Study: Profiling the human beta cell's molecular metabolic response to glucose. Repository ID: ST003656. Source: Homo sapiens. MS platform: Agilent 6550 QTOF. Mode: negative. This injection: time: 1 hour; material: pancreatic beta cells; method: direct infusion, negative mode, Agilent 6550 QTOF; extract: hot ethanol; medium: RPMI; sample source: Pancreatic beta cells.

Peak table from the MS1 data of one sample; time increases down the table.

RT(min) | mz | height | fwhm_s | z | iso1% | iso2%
0.26 | 265.108 | 1.2e4 | 6 | - | - | -
0.26 | 102.056 | 1.2e4 | 5 | - | - | -
0.26 | 285.270 | 1.0e4 | 7 | - | - | -
0.26 | 745.556 | 9.3e3 | 7 | - | - | -
0.28 | 170.833 | 1.4e4 | 3 | - | - | -
0.28 | 257.057 | 1.3e4 | 5 | - | - | -
0.28 | 489.019 | 1.3e4 | 4 | - | - | -
0.28 | 536.503 | 1.2e4 | 7 | - | - | -
0.28 | 348.886 | 1.1e4 | 5 | - | - | -
0.28 | 390.873 | 1.1e4 | 4 | - | - | -
0.28 | 432.862 | 1.0e4 | 4 | - | - | -
0.28 | 405.922 | 9.9e3 | 5 | - | - | -
0.28 | 473.927 | 8.2e3 | 4 | - | - | -
0.28 | 882.554 | 7.7e3 | 5 | - | - | -
0.29 | 838.552 | 1.4e4 | 8 | 1 | 42 | -
0.29 | 168.027 | 1.3e4 | 6 | - | - | -
0.29 | 306.898 | 1.2e4 | 6 | - | - | -
0.29 | 264.910 | 1.1e4 | 7 | - | - | -
0.29 | 531.007 | 1.1e4 | 4 | - | - | -
0.29 | 426.020 | 1.0e4 | 7 | - | - | -
0.29 | 156.930 | 1.0e4 | 14 | - | - | -
0.29 | 927.534 | 9.3e3 | 6 | - | - | -
0.29 | 565.346 | 9.2e3 | 6 | - | - | -
0.29 | 301.061 | 9.1e3 | 6 | - | - | -
0.29 | 814.553 | 8.6e3 | 5 | - | - | -
0.29 | 447.910 | 8.5e3 | 5 | - | - | -
0.29 | 655.295 | 8.3e3 | 6 | - | - | -
0.29 | 389.951 | 6.8e3 | 4 | - | - | -
0.30 | 866.582 | 1.2e4 | 6 | - | - | -
0.30 | 133.923 | 1.1e4 | 15 | - | - | -
0.30 | 269.248 | 8.7e3 | 17 | - | - | -
0.30 | 460.258 | 8.0e3 | 6 | - | - | -
0.30 | 350.039 | 6.1e3 | 3 | - | - | -
0.31 | 305.975 | 1.4e4 | 7 | - | - | -
0.31 | 444.971 | 1.0e4 | 16 | - | - | -
0.31 | 84.011 | 9.0e3 | 9 | - | - | -
0.31 | 652.434 | 8.7e3 | 6 | - | - | -
0.31 | 544.965 | 7.7e3 | 16 | - | - | -
0.31 | 614.344 | 7.6e3 | 4 | - | - | -
0.31 | 630.483 | 6.7e3 | 4 | - | - | -
0.31 | 666.450 | 6.1e3 | 6 | - | - | -
0.31 | 213.185 | 5.3e3 | 14 | - | - | -
0.32 | 394.974 | 9.8e3 | 16 | - | - | -
0.32 | 263.987 | 9.2e3 | 12 | - | - | -
0.32 | 162.942 | 8.7e3 | 15 | - | - | -
0.32 | 173.081 | 8.2e3 | 16 | - | - | -
0.32 | 744.952 | 7.6e3 | 15 | - | - | -
0.32 | 253.216 | 6.8e3 | 15 | - | - | -
0.32 | 844.945 | 6.1e3 | 15 | - | - | -
0.32 | 82.978 | 5.7e3 | 14 | - | - | -
0.32 | 603.095 | 5.5e3 | 6 | - | - | -
0.32 | 868.589 | 5.0e3 | 4 | - | - | -
0.32 | 165.040 | 4.8e3 | 13 | - | - | -
0.32 | 143.071 | 4.7e3 | 13 | - | - | -
0.32 | 199.093 | 4.3e3 | 13 | - | - | -
0.34 | 580.962 | 9.8e3 | 16 | - | - | -
0.34 | 98.939 | 8.4e3 | 15 | - | - | -
0.34 | 156.980 | 8.1e3 | 14 | - | - | -
0.34 | 694.957 | 7.8e3 | 16 | - | - | -
0.34 | 794.948 | 6.9e3 | 16 | - | - | -
0.34 | 130.928 | 4.9e3 | 9 | - | - | -
0.34 | 278.997 | 4.2e3 | 8 | - | - | -
0.34 | 1005.495 | 4.2e3 | 8 | 3 | 99 | -
0.35 | 530.965 | 1.3e4 | 17 | - | - | -
0.35 | 80.964 | 8.0e3 | 15 | - | - | -
0.35 | 594.961 | 7.8e3 | 16 | - | - | -
0.35 | 194.988 | 7.6e3 | 14 | - | - | -
0.35 | 195.080 | 5.5e3 | 14 | - | - | -
0.35 | 113.024 | 4.1e3 | 6 | - | - | -
0.35 | 188.985 | 3.6e3 | 12 | - | - | -
0.35 | 602.694 | 3.6e3 | 6 | - | - | -
0.36 | 81.953 | 1.1e4 | 15 | - | - | -
0.36 | 76.970 | 8.3e3 | 16 | - | - | -
0.36 | 494.968 | 8.1e3 | 16 | - | - | -
0.36 | 644.958 | 7.9e3 | 15 | - | - | -
0.36 | 489.239 | 4.9e3 | 6 | - | - | -
0.36 | 142.940 | 4.6e3 | 12 | - | - | -
0.36 | 138.946 | 4.5e3 | 12 | - | - | -
0.36 | 207.920 | 4.4e3 | 12 | - | - | -
0.36 | 219.175 | 3.6e3 | 12 | - | - | -
0.36 | 125.024 | 3.2e3 | 11 | - | - | -
0.36 | 84.990 | 2.7e3 | 10 | - | - | -
0.36 | 1012.822 | 2.7e3 | 4 | - | - | -
0.37 | 535.228 | 1.3e4 | 12 | 1 | 30 | -
0.37 | 178.066 | 8.1e3 | 14 | - | - | -
0.37 | 269.211 | 5.9e3 | 13 | - | - | -
0.37 | 257.969 | 4.3e3 | 12 | - | - | -
0.37 | 491.946 | 3.6e3 | 12 | - | - | -
0.37 | 224.028 | 3.0e3 | 11 | - | - | -
0.38 | 187.097 | 6.7e3 | 9 | - | - | -
0.38 | 173.118 | 6.3e3 | 14 | - | - | -
0.38 | 293.176 | 6.1e3 | 13 | - | - | -
0.38 | 187.969 | 5.1e3 | 14 | - | - | -
0.38 | 677.975 | 4.4e3 | 12 | - | - | -
0.38 | 1005.161 | 3.7e3 | 6 | - | - | -
0.38 | 267.919 | 3.2e3 | 11 | - | - | -
0.38 | 295.227 | 3.0e3 | 9 | - | - | -
0.38 | 95.979 | 2.5e3 | 9 | - | - | -
0.40 | 171.102 | 1.1e4 | 16 | - | - | -
0.40 | 102.964 | 9.3e3 | 14 | - | - | -
